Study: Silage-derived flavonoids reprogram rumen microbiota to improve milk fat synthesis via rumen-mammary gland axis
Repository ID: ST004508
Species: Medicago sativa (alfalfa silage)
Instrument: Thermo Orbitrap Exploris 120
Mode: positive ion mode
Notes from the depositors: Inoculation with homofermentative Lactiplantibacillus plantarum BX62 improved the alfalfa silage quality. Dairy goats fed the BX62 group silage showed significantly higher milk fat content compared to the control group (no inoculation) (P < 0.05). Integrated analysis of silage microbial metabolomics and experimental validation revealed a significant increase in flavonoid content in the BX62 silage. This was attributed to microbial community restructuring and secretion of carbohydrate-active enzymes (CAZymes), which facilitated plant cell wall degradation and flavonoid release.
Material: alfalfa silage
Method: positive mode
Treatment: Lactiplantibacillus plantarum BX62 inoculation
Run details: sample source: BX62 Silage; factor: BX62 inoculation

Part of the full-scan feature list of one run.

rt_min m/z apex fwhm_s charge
4.85 429.319 1.6e6 3 -
4.85 602.429 9.6e6 6 -
4.85 411.326 3.6e6 5 -
4.85 253.252 2.7e6 3 -
4.85 269.247 1.3e6 3 -
4.85 539.395 1.2e6 3 2
4.86 433.331 4.4e6 3 -
4.86 410.326 3.9e6 4 -
4.86 651.282 3.7e6 3 1
4.86 393.279 3.5e6 3 1
4.86 625.265 2.8e6 5 1
4.86 344.316 1.6e6 4 -
4.86 473.324 1.4e6 4 -
4.86 529.351 1.2e6 5 -
4.86 413.318 1.2e6 4 -
4.86 556.421 2.5e6 6 1
4.86 530.348 2.4e6 3 -
4.86 502.316 2.0e6 3 -
4.86 449.325 1.7e6 3 -
4.86 385.343 1.7e6 3 -
4.86 485.289 1.7e6 2 -
4.86 380.337 1.4e6 3 -
4.87 434.323 8.2e6 3 1
4.87 370.332 5.6e6 4 1
4.87 333.240 5.4e6 3 1
4.87 601.541 3.3e6 2 1
4.87 247.242 3.3e6 3 -
4.87 356.316 2.7e6 3 -
4.87 592.292 2.3e6 3 -
4.87 211.169 2.0e6 4 -
4.87 363.311 1.8e6 3 -
4.87 385.293 1.8e6 6 -
4.87 851.607 1.6e6 4 1
4.87 359.315 1.3e6 3 -
4.87 363.229 1.3e6 3 -
4.88 243.211 6.1e6 3 1
4.88 381.299 4.6e6 3 1
4.88 457.400 4.6e6 4 1
4.88 846.651 4.2e6 3 1
4.88 829.625 3.8e6 3 1
4.88 456.369 2.7e6 4 1
4.88 144.102 2.4e6 25 -
4.88 348.289 2.3e6 3 -
4.88 128.143 2.0e6 37 -
4.88 251.200 1.8e6 3 -
4.88 629.438 1.8e6 7 1
4.88 442.354 1.8e6 4 -
4.88 414.321 1.6e6 4 -
4.88 449.289 1.3e6 4 -
4.88 931.693 1.2e6 3 -
4.88 490.355 1.2e6 4 -
4.88 85.076 9.3e6 2 -
4.88 400.306 6.5e6 3 1
4.88 1097.491 2.6e6 3 1
4.88 440.374 2.2e6 4 -
4.88 948.719 1.9e6 3 1
4.88 828.438 1.5e6 6 1
4.88 439.322 1.5e6 10 -
4.88 81.070 1.3e6 8 -
4.89 600.417 2.7e6 8 -
4.89 466.350 2.3e6 4 2
4.89 517.385 2.2e6 4 2
4.89 438.321 1.9e6 5 -
4.89 415.282 1.7e6 4 -
4.89 438.358 1.5e6 4 -
4.89 403.282 1.5e6 4 -
4.89 469.368 1.5e6 3 -
4.89 345.278 1.5e6 6 -
4.89 833.393 1.4e6 6 1
4.89 363.289 1.4e6 8 -
4.89 399.347 1.4e6 2 -
4.89 225.185 1.4e6 4 -
4.90 583.415 8.2e6 7 -
4.90 335.258 7.3e6 3 1
4.90 342.299 4.9e6 3 1
4.90 313.274 4.2e6 3 1
4.90 254.248 4.1e6 3 -
4.90 383.259 2.5e6 4 1
4.90 537.249 2.2e6 3 1
4.90 513.415 2.1e6 4 1
4.90 357.240 1.4e6 3 -
4.90 319.283 1.3e6 2 -
4.90 446.294 2.7e6 5 1
4.90 397.295 2.3e6 2 -
4.90 179.143 2.0e6 4 -
4.90 375.289 1.4e6 10 -
4.91 341.268 2.0e6 5 -
4.92 365.268 5.6e6 4 1
4.92 363.251 4.9e6 4 1
4.92 281.247 4.2e6 4 1
4.92 346.271 3.9e6 3 -
4.92 615.440 3.8e6 11 -
4.92 228.196 2.9e6 4 -
4.92 647.573 2.3e6 2 1
4.92 88.112 2.3e6 38 -
4.92 444.337 2.0e6 4 -
4.92 241.195 1.4e6 4 -
4.92 361.214 1.2e6 4 -
4.92 904.693 3.3e6 3 1
4.92 340.284 2.5e6 5 1
